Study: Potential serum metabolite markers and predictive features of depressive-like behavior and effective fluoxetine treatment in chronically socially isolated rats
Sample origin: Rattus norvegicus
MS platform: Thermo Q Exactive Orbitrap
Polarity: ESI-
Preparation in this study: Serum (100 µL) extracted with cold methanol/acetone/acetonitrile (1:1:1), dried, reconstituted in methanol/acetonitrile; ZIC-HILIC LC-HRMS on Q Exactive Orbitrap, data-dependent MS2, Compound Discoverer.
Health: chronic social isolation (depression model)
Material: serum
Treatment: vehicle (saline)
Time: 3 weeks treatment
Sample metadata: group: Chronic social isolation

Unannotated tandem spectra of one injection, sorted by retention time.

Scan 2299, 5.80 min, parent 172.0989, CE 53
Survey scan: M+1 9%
#Ion m/z,INTENSITY
53.2225,32
84.9905,44
110.0992,100

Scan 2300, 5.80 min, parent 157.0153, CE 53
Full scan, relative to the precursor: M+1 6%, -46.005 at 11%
#Ion m/z,INTENSITY
53.1213,91
54.5892,95
67.6902,100
92.8080,88
113.9736,97

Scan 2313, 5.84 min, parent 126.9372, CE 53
#Ion m/z,INTENSITY
60.4845,32
62.2036,33
62.8787,41
65.9287,34
69.4454,32
73.9203,41
81.1785,34
82.9466,100
83.2687,31
103.2485,47
111.7160,39

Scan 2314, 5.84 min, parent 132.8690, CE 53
#Ion m/z,INTENSITY
71.0142,29
91.9722,49
91.9777,41
130.8328,21
132.8693,100

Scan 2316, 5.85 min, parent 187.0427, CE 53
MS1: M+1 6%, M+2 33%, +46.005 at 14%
#Ion m/z,INTENSITY
51.9565,15
91.9731,30
115.0225,100
178.1729,16
187.0427,51

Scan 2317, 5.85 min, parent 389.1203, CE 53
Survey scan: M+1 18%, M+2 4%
#Ion m/z,INTENSITY
55.9903,20
61.9883,100
130.0112,25
301.1327,33

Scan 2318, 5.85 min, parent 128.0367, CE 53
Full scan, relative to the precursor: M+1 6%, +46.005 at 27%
#Ion m/z,INTENSITY
54.0767,35
58.9716,31
91.9719,49
91.9768,48
128.0366,100

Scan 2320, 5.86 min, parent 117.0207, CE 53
#Ion m/z,INTENSITY
53.9171,19
73.0296,69
99.9268,100

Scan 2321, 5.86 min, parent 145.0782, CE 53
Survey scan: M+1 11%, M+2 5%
#Ion m/z,INTENSITY
55.7726,10
57.6146,9
58.4834,9
58.5722,10
77.6424,13
88.8198,11
95.2881,11
99.7802,12
145.0785,100

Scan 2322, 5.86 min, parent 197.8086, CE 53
#Ion m/z,INTENSITY
65.3116,64
67.8044,77
91.9755,90
96.7705,72
122.6991,66
123.6105,70
162.8410,100
165.4352,68

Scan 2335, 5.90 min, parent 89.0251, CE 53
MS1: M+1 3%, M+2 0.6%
#Ion m/z,INTENSITY
71.0140,3
87.0092,2
89.0251,100

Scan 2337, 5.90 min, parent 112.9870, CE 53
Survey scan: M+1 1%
#Ion m/z,INTENSITY
54.1953,4
68.9958,100
69.0346,9
85.8241,5
91.9743,5
92.3798,5
98.5730,7

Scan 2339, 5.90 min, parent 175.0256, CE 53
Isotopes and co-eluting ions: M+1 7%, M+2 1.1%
#Ion m/z,INTENSITY
50.7803,59
51.3464,51
51.9691,60
87.0095,100
153.1376,64
157.7280,75

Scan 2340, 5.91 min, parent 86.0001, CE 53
#Ion m/z,INTENSITY
50.3623,18
57.5320,21
70.0183,22
86.0001,100

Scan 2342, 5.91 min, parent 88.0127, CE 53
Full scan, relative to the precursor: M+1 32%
#Ion m/z,INTENSITY
51.1981,86
53.8533,80
55.2495,92
60.4355,100

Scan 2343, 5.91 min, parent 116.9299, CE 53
#Ion m/z,INTENSITY
73.0297,61
91.9727,37
91.9773,21
99.9266,100
116.9303,88

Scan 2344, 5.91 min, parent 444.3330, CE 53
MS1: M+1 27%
#Ion m/z,INTENSITY
50.9778,46
64.0240,60
66.9061,56
91.9729,100
91.9778,68
154.8849,63
206.1760,65
255.2326,81
298.9315,76

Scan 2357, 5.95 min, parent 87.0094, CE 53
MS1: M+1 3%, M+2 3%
#Ion m/z,INTENSITY
52.2540,7
63.6220,8
75.0867,8
80.5717,9
87.0095,100

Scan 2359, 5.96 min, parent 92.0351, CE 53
#Ion m/z,INTENSITY
56.0511,12
56.7461,16
92.0351,100

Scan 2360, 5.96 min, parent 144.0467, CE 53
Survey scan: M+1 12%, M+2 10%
#Ion m/z,INTENSITY
52.3669,9
65.5169,9
86.3947,8
117.9023,9
124.7621,10
144.0467,100

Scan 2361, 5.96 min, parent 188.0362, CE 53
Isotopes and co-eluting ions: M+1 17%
#Ion m/z,INTENSITY
63.3575,5
65.9984,9
123.6585,5
126.1690,5
144.0468,100

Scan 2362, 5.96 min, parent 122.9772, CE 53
#Ion m/z,INTENSITY
60.0431,6
79.9578,100
94.9818,22
122.9772,24

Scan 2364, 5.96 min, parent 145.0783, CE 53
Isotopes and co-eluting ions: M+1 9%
#Ion m/z,INTENSITY
51.8958,65
91.9736,100
94.9388,73
139.3197,80

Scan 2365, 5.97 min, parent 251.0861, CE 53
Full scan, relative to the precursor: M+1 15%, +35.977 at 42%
#Ion m/z,INTENSITY
70.0794,44
91.9728,100
91.9778,61
101.1288,58
145.0788,59
209.0704,54

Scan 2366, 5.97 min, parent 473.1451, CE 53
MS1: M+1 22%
#Ion m/z,INTENSITY
59.0138,34
70.9076,20
71.0137,21
83.9512,20
91.9750,62
107.0515,60
119.0513,30
218.0767,18
239.7264,24
473.1417,100

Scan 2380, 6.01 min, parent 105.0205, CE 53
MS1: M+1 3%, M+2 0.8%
#Ion m/z,INTENSITY
59.0137,17
72.9932,42
75.0089,30
105.0206,100

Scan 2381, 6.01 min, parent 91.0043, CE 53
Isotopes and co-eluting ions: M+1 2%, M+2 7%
#Ion m/z,INTENSITY
52.5007,90
53.7079,86
55.6532,82
58.3086,87
58.6755,74
66.8714,76
69.9943,100
74.5185,83

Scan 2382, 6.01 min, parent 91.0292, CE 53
#Ion m/z,INTENSITY
66.2190,16
82.1941,17
86.0437,17
91.0292,100

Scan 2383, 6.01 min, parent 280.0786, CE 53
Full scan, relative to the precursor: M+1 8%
#Ion m/z,INTENSITY
50.6080,28
61.9882,61
74.7558,33
91.9740,100
148.7488,44
217.0837,53
227.4503,43

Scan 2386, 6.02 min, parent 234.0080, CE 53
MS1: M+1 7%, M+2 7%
#Ion m/z,INTENSITY
79.9576,24
81.0225,49
82.0304,86
92.0519,17
95.0448,17
96.9612,35
124.0417,62
136.0415,100
139.8716,16
145.9658,17
154.1040,18
177.0579,20
234.0101,24

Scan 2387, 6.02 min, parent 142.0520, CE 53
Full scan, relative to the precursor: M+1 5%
#Ion m/z,INTENSITY
51.1771,32
51.2599,32
57.8586,39
61.7948,34
67.3694,32
68.9761,39
91.4519,33
91.9740,63
100.0414,100

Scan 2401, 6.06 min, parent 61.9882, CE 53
#Ion m/z,INTENSITY
61.9883,100

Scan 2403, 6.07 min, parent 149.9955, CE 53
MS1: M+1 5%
#Ion m/z,INTENSITY
51.6922,63
52.1450,67
54.1990,66
56.3945,68
65.4897,59
65.6499,66
66.8071,68
68.7572,71
73.4500,67
106.0065,80
144.8286,68
149.9964,100

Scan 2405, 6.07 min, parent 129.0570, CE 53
#Ion m/z,INTENSITY
66.0221,56
83.9824,69
86.8903,56
91.9726,100
91.9774,76

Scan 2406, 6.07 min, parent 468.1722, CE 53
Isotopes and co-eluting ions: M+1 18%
#Ion m/z,INTENSITY
87.0093,82
91.9748,100
110.8583,27
175.0261,46
357.3769,36

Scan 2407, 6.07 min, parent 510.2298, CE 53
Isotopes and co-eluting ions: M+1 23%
#Ion m/z,INTENSITY
76.9956,67
78.0929,72
79.9579,94
125.1263,88
202.9661,76
217.0841,84
247.1145,79
438.1410,90
465.8364,91
486.1901,100
500.4081,81

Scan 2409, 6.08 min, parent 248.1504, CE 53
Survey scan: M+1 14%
#Ion m/z,INTENSITY
59.0137,100
64.0308,29
71.0141,50
91.9771,74
140.1099,52
150.8063,30
152.1094,47
160.8099,35

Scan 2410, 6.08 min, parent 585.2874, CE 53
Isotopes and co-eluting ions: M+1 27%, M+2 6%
#Ion m/z,INTENSITY
91.9749,100
115.0327,34
115.9183,33
152.9724,35
292.1427,86

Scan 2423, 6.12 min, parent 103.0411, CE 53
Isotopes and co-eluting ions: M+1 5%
#Ion m/z,INTENSITY
57.0344,41
59.0136,100
64.8189,22
74.2028,23
81.5057,24
103.0414,61

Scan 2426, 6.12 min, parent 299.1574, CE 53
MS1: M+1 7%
#Ion m/z,INTENSITY
50.6239,77
68.1574,84
90.7655,87
174.9272,89
187.3093,87
246.3572,100
267.6052,97

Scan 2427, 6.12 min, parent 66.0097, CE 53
#Ion m/z,INTENSITY
51.2602,4
66.0097,100

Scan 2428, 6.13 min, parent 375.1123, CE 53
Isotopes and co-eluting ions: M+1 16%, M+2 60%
#Ion m/z,INTENSITY
79.9580,100
80.9657,94
82.8788,37
83.9292,39
102.1192,45
121.0457,43
168.1564,41
193.9682,46
229.1686,44
275.8724,51
375.1129,65

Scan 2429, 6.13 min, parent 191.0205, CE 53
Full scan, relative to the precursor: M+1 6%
#Ion m/z,INTENSITY
57.5727,37
60.6063,40
71.2562,38
91.9746,100
130.6360,40
139.3618,43
168.3450,44
185.0423,50

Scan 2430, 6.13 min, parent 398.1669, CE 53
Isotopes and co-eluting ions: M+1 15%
#Ion m/z,INTENSITY
82.8700,74
87.0191,80
91.9759,100
143.9729,82
236.1934,79
322.1896,83

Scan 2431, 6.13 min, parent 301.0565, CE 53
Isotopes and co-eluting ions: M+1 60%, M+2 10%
#Ion m/z,INTENSITY
65.0948,64
91.9733,68
102.8517,68
179.0087,73
180.0652,76
249.8043,91
286.2779,81
301.0565,100

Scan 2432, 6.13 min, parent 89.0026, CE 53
#Ion m/z,INTENSITY
71.0140,100
72.9935,20
87.0095,71

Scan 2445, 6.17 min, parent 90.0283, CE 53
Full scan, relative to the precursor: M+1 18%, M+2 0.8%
#Ion m/z,INTENSITY
64.9691,3
72.0171,4
90.0284,100

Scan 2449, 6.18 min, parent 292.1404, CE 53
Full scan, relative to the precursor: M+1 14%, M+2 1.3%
#Ion m/z,INTENSITY
59.0137,90
96.9606,57
106.1289,53
173.1014,100
238.7658,48

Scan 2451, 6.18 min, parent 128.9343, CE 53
#Ion m/z,INTENSITY
67.3335,77
68.8519,77
77.2703,81
78.7072,85
84.9432,100
118.2759,79

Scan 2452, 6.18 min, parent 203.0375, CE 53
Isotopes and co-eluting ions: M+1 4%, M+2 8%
#Ion m/z,INTENSITY
68.4330,12
69.3877,10
103.4054,13
115.0222,100
130.1377,11
165.3600,13
175.3095,12
203.0374,48

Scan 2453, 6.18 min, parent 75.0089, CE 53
#Ion m/z,INTENSITY
56.3921,16
62.9202,16
63.5950,18
75.0090,100

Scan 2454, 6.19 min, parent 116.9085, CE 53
#Ion m/z,INTENSITY
73.0296,30
87.0719,13
99.9268,100

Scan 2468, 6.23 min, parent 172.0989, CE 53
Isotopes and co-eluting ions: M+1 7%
#Ion m/z,INTENSITY
50.0361,23
73.9366,30
91.9752,66
110.0990,100
115.0780,80
122.1348,33
128.0997,31

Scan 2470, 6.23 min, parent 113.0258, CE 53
#Ion m/z,INTENSITY
55.6490,6
68.2726,7
68.9958,100
69.0346,15
70.8450,6
71.5094,8
75.2807,6
78.1819,7
84.7705,6
113.0263,8

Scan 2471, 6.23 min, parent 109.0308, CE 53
#Ion m/z,INTENSITY
52.7256,34
76.0083,34
78.7924,40
109.0312,100

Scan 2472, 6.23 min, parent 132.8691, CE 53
#Ion m/z,INTENSITY
50.4178,17
53.1882,15
65.6181,16
93.7702,16
115.0051,22
132.8692,100

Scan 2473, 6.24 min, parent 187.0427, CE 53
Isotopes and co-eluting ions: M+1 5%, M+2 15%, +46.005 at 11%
#Ion m/z,INTENSITY
72.0422,17
74.0593,15
115.0221,100
187.0431,96

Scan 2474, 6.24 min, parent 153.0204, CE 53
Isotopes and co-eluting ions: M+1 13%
#Ion m/z,INTENSITY
69.0013,10
91.9743,20
108.0231,31
109.0310,100
150.0411,12

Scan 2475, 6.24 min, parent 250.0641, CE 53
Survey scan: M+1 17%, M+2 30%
#Ion m/z,INTENSITY
58.9517,85
83.9943,97
88.0573,89
91.9777,100

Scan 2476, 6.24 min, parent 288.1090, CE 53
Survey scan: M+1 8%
#Ion m/z,INTENSITY
79.9577,17
80.9841,19
82.0304,21
88.1014,19
91.9768,26
96.9612,26
98.0259,100
226.1104,22

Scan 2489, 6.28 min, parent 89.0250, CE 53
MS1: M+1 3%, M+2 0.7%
#Ion m/z,INTENSITY
71.0140,2
87.0094,1
89.0251,100

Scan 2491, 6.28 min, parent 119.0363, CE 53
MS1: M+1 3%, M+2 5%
#Ion m/z,INTENSITY
72.9932,43
75.0090,37
104.9543,8
115.0088,8
119.0363,100

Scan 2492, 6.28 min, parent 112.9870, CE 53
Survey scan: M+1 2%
#Ion m/z,INTENSITY
68.9958,100
69.0347,10
81.0450,4
108.0051,5
112.9873,7

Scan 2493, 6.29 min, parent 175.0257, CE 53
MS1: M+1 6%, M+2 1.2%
#Ion m/z,INTENSITY
50.6489,34
55.6525,31
66.8295,33
87.0093,100
88.0128,87

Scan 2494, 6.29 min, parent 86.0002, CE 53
#Ion m/z,INTENSITY
50.1434,31
54.5760,32
81.2519,43
85.9999,100

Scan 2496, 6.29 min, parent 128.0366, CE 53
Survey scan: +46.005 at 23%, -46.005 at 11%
#Ion m/z,INTENSITY
56.7758,31
56.9611,30
64.2753,35
67.2061,32
67.7022,38
128.0368,100

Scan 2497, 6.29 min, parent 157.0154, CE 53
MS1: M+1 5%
#Ion m/z,INTENSITY
62.9586,72
71.0496,63
89.0249,100
102.9875,68
107.9213,74

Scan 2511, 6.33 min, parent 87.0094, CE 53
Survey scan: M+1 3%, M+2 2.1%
#Ion m/z,INTENSITY
57.4749,9
65.3507,9
65.5360,8
80.1471,9
83.5085,8
85.1559,10
87.0094,100

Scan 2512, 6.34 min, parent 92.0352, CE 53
#Ion m/z,INTENSITY
64.4326,9
65.0956,12
86.3679,10
92.0354,100

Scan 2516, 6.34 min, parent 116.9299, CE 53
#Ion m/z,INTENSITY
73.0296,30
88.9659,15
96.1300,16
99.9268,100
116.9301,77

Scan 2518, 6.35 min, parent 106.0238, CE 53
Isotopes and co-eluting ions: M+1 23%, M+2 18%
#Ion m/z,INTENSITY
50.9558,43
51.5421,32
71.2066,47
73.3195,41
75.8320,38
106.0238,100

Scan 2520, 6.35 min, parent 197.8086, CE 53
#Ion m/z,INTENSITY
60.3915,43
64.7117,56
94.5397,47
151.4199,60
152.3537,60
162.8403,100

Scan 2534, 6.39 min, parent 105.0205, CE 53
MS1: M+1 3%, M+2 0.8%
#Ion m/z,INTENSITY
59.0137,18
72.9932,43
75.0089,30
105.0207,100

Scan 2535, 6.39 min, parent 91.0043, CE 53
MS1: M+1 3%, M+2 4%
#Ion m/z,INTENSITY
55.9019,93
65.2120,92
75.2405,90
84.1704,100
